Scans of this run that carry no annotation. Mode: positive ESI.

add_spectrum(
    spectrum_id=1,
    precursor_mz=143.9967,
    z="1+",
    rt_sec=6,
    mz_array=[84.9597, 97.0074, 102.9479, 102.9702, 120.0235, 120.9803, 121.9659, 122.0191],
    intensity_array=[100, 10, 4, 18, 38, 3, 7, 41]
)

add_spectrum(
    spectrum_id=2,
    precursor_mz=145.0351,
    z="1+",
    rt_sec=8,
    mz_array=[84.9598, 97.0076, 102.9701, 104.0087, 121.9661, 122.0191],
    intensity_array=[22, 9, 3, 2, 12, 100]
)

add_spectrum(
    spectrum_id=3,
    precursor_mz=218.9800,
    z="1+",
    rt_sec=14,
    mz_array=[62.9819, 84.0807, 84.9596, 129.1017, 130.0858, 134.9983, 153.0094, 159.0501, 162.9930, 172.9775, 177.0608, 182.9623, 190.9883, 191.9889, 200.9725, 201.9737, 205.9892, 218.9834],
    intensity_array=[1, 5, 3, 1, 1, 3, 1, 5, 3, 2, 5, 1, 16, 3, 18, 3, 1, 100]
)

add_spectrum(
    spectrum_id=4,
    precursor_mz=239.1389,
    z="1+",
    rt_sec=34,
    mz_array=[55.0550, 58.0656, 63.0195, 70.0655, 72.0812, 84.0809, 101.0599, 103.8622, 122.0603, 178.0866, 194.0813, 239.1368],
    intensity_array=[8, 14, 7, 11, 8, 11, 16, 7, 7, 8, 13, 100]
)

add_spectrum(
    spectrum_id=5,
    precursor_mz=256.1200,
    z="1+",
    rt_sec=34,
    mz_array=[70.0654, 84.0807, 126.0551, 138.0547, 140.0684, 156.0654, 158.8388, 192.1009, 210.1116],
    intensity_array=[53, 74, 88, 41, 71, 50, 46, 77, 100]
)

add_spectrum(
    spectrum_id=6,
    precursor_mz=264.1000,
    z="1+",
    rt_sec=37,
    mz_array=[55.0547, 164.0712, 175.0954, 182.1286, 217.9316, 264.0995],
    intensity_array=[6, 6, 5, 100, 5, 36]
)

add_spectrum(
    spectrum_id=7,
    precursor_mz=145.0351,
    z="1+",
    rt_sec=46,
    mz_array=[84.9597, 97.0074, 103.0541, 121.9658, 122.0191],
    intensity_array=[19, 10, 3, 12, 100]
)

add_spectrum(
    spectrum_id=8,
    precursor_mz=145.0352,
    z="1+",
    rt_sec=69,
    mz_array=[78.9972, 84.9597, 97.0076, 104.0086, 118.0649, 121.9662, 122.0191, 145.0349],
    intensity_array=[2, 18, 7, 7, 2, 9, 100, 2]
)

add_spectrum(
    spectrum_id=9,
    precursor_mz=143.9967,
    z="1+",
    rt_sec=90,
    mz_array=[78.9970, 84.9597, 97.0077, 102.0128, 102.9700, 117.0697, 120.0234, 120.9805, 121.9660, 122.0190],
    intensity_array=[3, 100, 15, 6, 12, 3, 44, 6, 8, 42]
)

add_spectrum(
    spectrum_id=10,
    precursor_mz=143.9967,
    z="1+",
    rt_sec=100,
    mz_array=[56.9652, 84.9597, 97.0074, 102.0130, 102.9702, 120.0234, 121.9658, 122.0190],
    intensity_array=[3, 100, 17, 6, 15, 48, 7, 43]
)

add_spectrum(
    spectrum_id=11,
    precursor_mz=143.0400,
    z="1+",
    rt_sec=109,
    mz_array=[56.9652, 78.9973, 84.9597, 97.0074, 102.0130, 102.9700, 120.0234, 120.9808],
    intensity_array=[2, 3, 86, 25, 13, 14, 100, 3]
)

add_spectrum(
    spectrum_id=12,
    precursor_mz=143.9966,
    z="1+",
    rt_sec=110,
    mz_array=[78.9970, 84.9597, 97.0074, 102.0127, 102.9701, 120.0234, 121.9660, 122.0190],
    intensity_array=[5, 100, 12, 2, 12, 46, 10, 46]
)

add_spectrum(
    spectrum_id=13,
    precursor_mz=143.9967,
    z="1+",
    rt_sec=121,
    mz_array=[78.9973, 84.9597, 97.0076, 102.0133, 102.9700, 120.0235, 120.9815, 121.9658, 122.0190],
    intensity_array=[2, 100, 15, 5, 16, 54, 4, 12, 53]
)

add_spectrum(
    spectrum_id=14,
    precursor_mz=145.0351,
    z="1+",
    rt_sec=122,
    mz_array=[62.9293, 84.9597, 97.0075, 104.0086, 121.9661, 122.0191],
    intensity_array=[2, 17, 8, 2, 14, 100]
)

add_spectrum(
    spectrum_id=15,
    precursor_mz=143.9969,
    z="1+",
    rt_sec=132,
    mz_array=[60.9869, 62.9294, 78.9970, 84.9597, 97.0077, 102.0131, 102.9701, 120.0234, 121.9663, 122.0190],
    intensity_array=[2, 3, 2, 100, 17, 5, 16, 59, 12, 56]
)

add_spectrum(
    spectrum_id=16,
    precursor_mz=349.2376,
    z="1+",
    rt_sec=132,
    mz_array=[62.8894, 70.0654, 131.8729, 231.1118, 283.2056, 301.2148, 349.2370],
    intensity_array=[5, 6, 5, 14, 7, 13, 100]
)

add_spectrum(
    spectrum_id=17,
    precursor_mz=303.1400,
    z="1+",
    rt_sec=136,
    mz_array=[54.9841, 83.0491, 94.0650, 95.9041, 285.1246, 303.1366],
    intensity_array=[5, 8, 14, 7, 8, 100]
)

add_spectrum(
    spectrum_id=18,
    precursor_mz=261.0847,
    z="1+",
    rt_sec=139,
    mz_array=[84.0807, 114.9383, 148.1962, 162.0972, 171.9110, 177.9376, 182.8566, 182.9460, 204.8631, 237.9096, 243.2240, 261.0839],
    intensity_array=[12, 6, 6, 7, 7, 7, 6, 7, 6, 7, 7, 100]
)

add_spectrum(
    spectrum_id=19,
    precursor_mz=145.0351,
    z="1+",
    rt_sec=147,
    mz_array=[62.9293, 84.9597, 97.0074, 102.9702, 103.9559, 104.0090, 121.9660, 122.0191],
    intensity_array=[3, 12, 8, 2, 2, 5, 20, 100]
)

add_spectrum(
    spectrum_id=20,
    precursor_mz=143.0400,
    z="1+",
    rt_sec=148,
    mz_array=[78.9973, 84.9597, 97.0074, 102.0130, 102.9699, 120.0234],
    intensity_array=[4, 50, 21, 10, 8, 100]
)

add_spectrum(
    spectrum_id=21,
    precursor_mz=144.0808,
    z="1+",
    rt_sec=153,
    mz_array=[62.9293, 78.9973, 84.9596, 97.0075, 102.9699, 103.9553, 104.0085, 117.0695, 120.0236, 120.9648, 121.0266, 121.9660, 122.0190, 144.0805],
    intensity_array=[5, 3, 83, 13, 11, 2, 3, 2, 17, 2, 2, 27, 100, 39]
)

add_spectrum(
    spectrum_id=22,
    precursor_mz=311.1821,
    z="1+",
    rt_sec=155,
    mz_array=[217.1124, 263.1609, 293.1730, 311.1858],
    intensity_array=[5, 6, 10, 100]
)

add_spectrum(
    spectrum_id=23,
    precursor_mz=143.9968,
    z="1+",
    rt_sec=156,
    mz_array=[60.9868, 78.9972, 84.9597, 97.0074, 102.0129, 102.9701, 120.0234, 120.9806, 121.9659, 122.0191],
    intensity_array=[2, 7, 100, 29, 7, 18, 79, 4, 23, 81]
)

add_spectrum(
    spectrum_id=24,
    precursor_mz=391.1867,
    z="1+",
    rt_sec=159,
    mz_array=[55.0547, 145.9965, 273.1228, 391.1855],
    intensity_array=[3, 2, 34, 100]
)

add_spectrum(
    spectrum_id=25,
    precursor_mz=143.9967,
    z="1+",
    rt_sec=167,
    mz_array=[60.9582, 62.9294, 78.9971, 79.0179, 84.9597, 86.0966, 97.0074, 102.0129, 102.9701, 104.0082, 120.0235, 120.9809, 121.0276, 121.9660, 122.0190],
    intensity_array=[4, 3, 10, 2, 100, 3, 28, 8, 18, 3, 84, 3, 2, 27, 86]
)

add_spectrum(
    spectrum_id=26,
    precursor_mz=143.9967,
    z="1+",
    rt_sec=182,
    mz_array=[60.9579, 60.9867, 62.9292, 78.9970, 79.0178, 84.9597, 97.0075, 102.0129, 102.9701, 103.0540, 103.9558, 120.0234, 121.0276, 121.9661, 122.0190],
    intensity_array=[6, 2, 6, 3, 2, 88, 29, 9, 16, 8, 4, 100, 2, 32, 92]
)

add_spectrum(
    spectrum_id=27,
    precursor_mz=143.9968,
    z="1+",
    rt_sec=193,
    mz_array=[60.9580, 60.9867, 62.9294, 78.9971, 79.0177, 84.9597, 97.0076, 102.0128, 102.9702, 103.0543, 103.9557, 104.0082, 120.0235, 120.9805, 121.0270, 121.9661, 122.0191],
    intensity_array=[8, 2, 5, 7, 3, 97, 36, 4, 16, 4, 2, 2, 93, 2, 3, 40, 100]
)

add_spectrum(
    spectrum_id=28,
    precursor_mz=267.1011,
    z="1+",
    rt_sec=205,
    mz_array=[53.8928, 107.0492, 145.0649, 179.0841, 207.0803, 221.0957, 225.0906, 249.0905, 267.0993],
    intensity_array=[4, 8, 5, 8, 6, 31, 38, 44, 100]
)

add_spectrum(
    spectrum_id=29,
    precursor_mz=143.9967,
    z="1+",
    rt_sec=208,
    mz_array=[60.9583, 60.9870, 62.9294, 78.9971, 84.9597, 97.0076, 102.0131, 102.9704, 103.0541, 103.9556, 104.0087, 117.0705, 120.0236, 120.9808, 121.9661, 122.0192],
    intensity_array=[3, 3, 7, 9, 92, 24, 8, 13, 3, 4, 2, 3, 79, 3, 45, 100]
)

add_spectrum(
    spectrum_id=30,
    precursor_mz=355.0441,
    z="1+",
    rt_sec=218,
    mz_array=[68.0270, 355.0446],
    intensity_array=[6, 100]
)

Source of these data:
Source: Rattus
Instrument: Q Exactive
Preparation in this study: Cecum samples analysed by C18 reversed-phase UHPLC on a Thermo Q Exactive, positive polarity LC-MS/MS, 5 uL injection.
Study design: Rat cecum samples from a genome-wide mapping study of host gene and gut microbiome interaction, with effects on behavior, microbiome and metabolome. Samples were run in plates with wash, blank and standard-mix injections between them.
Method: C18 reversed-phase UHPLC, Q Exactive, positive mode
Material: cecum
Project: SEED - Rat Cecum
Repository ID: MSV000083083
